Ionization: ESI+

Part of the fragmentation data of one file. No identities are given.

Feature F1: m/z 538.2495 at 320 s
strong (>30%): 57.0341 115.0390 131.0857 149.0957 167.1062
medium (5-30%): 79.1069 93.0701 224.8413

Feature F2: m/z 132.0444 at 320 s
strong (>30%): 104.0499
medium (5-30%): 53.0217 78.5794

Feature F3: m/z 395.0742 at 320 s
strong (>30%): 70.0656 120.0812 216.8175

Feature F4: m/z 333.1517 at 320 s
strong (>30%): 135.0442 137.0592 209.0447 259.0981 287.0906

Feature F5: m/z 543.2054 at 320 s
strong (>30%): 70.0654 86.0968 163.0383 329.0642 363.1969
medium (5-30%): 135.0440

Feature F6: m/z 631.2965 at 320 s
strong (>30%): 61.9654 69.1238 346.2755

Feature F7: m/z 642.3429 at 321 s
strong (>30%): 129.1024 166.0610 223.1553
medium (5-30%): 98.0605 126.0552 177.1024 247.1444 331.1768 396.2040 417.2597 495.2633 576.7955 577.2964 628.3442

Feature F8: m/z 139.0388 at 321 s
strong (>30%): 63.7933 108.5907 121.0284

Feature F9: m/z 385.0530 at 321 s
strong (>30%): 85.0288 103.0873 116.0711 147.0441 167.0696 201.0544

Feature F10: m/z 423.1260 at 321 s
strong (>30%): 78.4330 97.0288 147.0437 215.3124 247.0436

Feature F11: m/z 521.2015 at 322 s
strong (>30%): 131.0493
medium (5-30%): 85.0291

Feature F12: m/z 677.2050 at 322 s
strong (>30%): 54.6364 84.0810

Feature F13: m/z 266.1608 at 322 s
strong (>30%): 97.0283 117.0335 134.0600 163.0388 202.0864

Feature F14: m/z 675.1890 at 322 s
strong (>30%): 137.5143

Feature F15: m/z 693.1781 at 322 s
strong (>30%): 72.8860 147.0426 163.0397

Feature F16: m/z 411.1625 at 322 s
strong (>30%): 163.0388
medium (5-30%): 66.1612 125.8383

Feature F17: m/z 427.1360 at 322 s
strong (>30%): 295.1151
medium (5-30%): 57.0705 111.0554 232.2125

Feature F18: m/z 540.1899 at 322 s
strong (>30%): 91.0548 106.0417 125.0600 177.0546
medium (5-30%): 79.0546 117.0336 134.0365 148.0515 163.0749 191.0700

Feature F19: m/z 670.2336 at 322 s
strong (>30%): 84.0811 163.0392

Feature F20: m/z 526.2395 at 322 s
strong (>30%): 57.0706 112.0879 241.1223 329.1499
medium (5-30%): 60.0754

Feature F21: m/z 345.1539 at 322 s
strong (>30%): 57.0705 81.0340 97.0289 137.0595 163.0389
medium (5-30%): 182.0527 313.1092

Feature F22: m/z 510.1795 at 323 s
strong (>30%): 149.0595 167.0700 205.0864
medium (5-30%): 70.0655 84.0810 137.0596 192.0789

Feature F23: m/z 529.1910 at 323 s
strong (>30%): 193.0862
medium (5-30%): 58.7435 70.0657 175.0765

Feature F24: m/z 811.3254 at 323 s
strong (>30%): 70.0657 136.0760
medium (5-30%): 179.1823 263.0477 357.2882 461.0569

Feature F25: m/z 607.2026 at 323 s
strong (>30%): 69.0343 97.0287 127.0389 161.0599

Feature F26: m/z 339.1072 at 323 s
strong (>30%): 69.0339 89.0391 97.0288
medium (5-30%): 127.0389

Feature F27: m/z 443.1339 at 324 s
strong (>30%): 193.0858 383.1486
medium (5-30%): 91.0546 132.0569 147.0433 161.0593 189.0535

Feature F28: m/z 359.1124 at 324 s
strong (>30%): 73.0475 79.0548 95.0857 103.0546 123.0443 131.0493 151.0752 165.0554 179.0860 206.0735 234.0675 252.0787 280.0733 298.0835 309.0756
medium (5-30%): 194.0730

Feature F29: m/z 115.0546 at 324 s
strong (>30%): 53.6132

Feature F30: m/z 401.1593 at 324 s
strong (>30%): 167.0703 187.0235 315.0861
medium (5-30%): 69.0704 79.0548 97.0286 153.0546 181.0488 205.0860 229.0853 261.0923 269.0795 275.0690 282.0875 307.0956 343.1157

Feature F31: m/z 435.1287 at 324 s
strong (>30%): 79.0547 111.0444 127.0387 161.0597
medium (5-30%): 211.0744

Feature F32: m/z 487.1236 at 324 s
strong (>30%): 117.0338 135.0442
medium (5-30%): 85.0288 107.0493 283.0617

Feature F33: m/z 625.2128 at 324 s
strong (>30%): 71.0498 135.0439

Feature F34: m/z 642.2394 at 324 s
strong (>30%): 70.0658 110.0717 136.0757

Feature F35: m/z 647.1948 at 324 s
strong (>30%): 501.1369
medium (5-30%): 279.2219

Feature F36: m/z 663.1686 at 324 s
strong (>30%): 89.1477 131.0492

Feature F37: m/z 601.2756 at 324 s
strong (>30%): 119.0494 293.1858 439.2230
medium (5-30%): 218.1176

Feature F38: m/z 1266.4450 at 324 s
strong (>30%): 146.2915

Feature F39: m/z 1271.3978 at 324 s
strong (>30%): 216.1680

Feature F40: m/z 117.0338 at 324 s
strong (>30%): 51.1602

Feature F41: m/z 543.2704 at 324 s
strong (>30%): 147.0441
medium (5-30%): 70.0658 98.0605 135.0439 159.0807 193.0867 218.1182 424.1731 481.2678

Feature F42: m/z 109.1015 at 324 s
strong (>30%): 65.0389

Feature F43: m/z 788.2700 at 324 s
strong (>30%): 62.7587 136.2074

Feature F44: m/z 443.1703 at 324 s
strong (>30%): 70.0657 81.0340 83.0498 97.0288 137.0597 145.0285 161.0596 229.0872 245.0803 265.0866 276.0799 307.0969 323.1274 336.1000 368.1253
medium (5-30%): 55.0550

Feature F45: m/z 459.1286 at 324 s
strong (>30%): 97.0286 107.0493 117.0339 151.0386
medium (5-30%): 79.0547 95.0494 135.0329 137.0594 187.0746 313.0694

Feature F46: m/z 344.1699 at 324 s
strong (>30%): 57.0705 165.0547
medium (5-30%): 107.0494 132.0446 135.0442 265.1071

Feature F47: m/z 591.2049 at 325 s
strong (>30%): 60.4742 113.0213 215.4471

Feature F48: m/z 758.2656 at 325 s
strong (>30%): 71.0496 111.8928 121.0651

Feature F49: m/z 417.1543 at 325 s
strong (>30%): 167.0704
medium (5-30%): 85.0290 163.0389 205.0861

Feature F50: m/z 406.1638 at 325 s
strong (>30%): 81.0704 98.0969 116.0168 144.0114 162.0220
medium (5-30%): 56.0502 73.0112 86.9905 127.0574 139.0576 191.1069 210.1130 285.1260

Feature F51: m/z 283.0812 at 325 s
strong (>30%): 139.0389 163.0391
medium (5-30%): 57.0706 83.0855 86.0608 127.0753 145.0282 181.0488 209.0595 237.0536 265.0490 268.9744

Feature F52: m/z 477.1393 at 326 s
strong (>30%): 89.0390 117.0338 153.0548
medium (5-30%): 85.0289 297.1125

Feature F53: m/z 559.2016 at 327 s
strong (>30%): 207.1015 259.0965 289.1069 313.1067 355.1172
medium (5-30%): 137.0603 165.0549 245.1169 285.1115 297.1125 299.1274 339.1239 385.1295 409.1332 463.1595 475.1596

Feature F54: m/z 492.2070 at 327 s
strong (>30%): 127.0388 209.1171
medium (5-30%): 61.0288 79.0547 81.0342 97.0287 119.0856 145.0283 145.1009 168.0654 181.0486

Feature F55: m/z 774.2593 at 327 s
strong (>30%): 135.0439 217.4990

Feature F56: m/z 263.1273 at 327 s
strong (>30%): 83.0496
medium (5-30%): 70.0658 105.0705 115.0546 117.0700 120.0808 128.0621 145.0649 153.0698 161.0596 175.0748 187.0753 199.0757 245.0809

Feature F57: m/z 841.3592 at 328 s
strong (>30%): 77.4896 88.1124 194.3998

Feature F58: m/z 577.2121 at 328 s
strong (>30%): 85.0291 145.0283 161.0602 203.0334 247.0619 259.0970 285.0404 313.1073 343.1173 373.1252 403.1391

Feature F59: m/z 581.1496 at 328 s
strong (>30%): 69.0341 97.0291 133.0499 241.0493

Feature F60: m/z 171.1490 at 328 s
strong (>30%): 84.0449

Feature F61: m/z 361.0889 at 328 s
strong (>30%): 122.3360 258.0512

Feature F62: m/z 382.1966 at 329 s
strong (>30%): 70.0658
medium (5-30%): 94.0658 112.0872 154.0977 163.0505 198.0875 263.1027 320.1971

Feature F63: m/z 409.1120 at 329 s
strong (>30%): 177.0184 191.0346 205.0131 247.0963 261.0392 271.0606 273.0760 303.0857 345.0967
medium (5-30%): 55.0549 159.0806 229.0862 327.0865
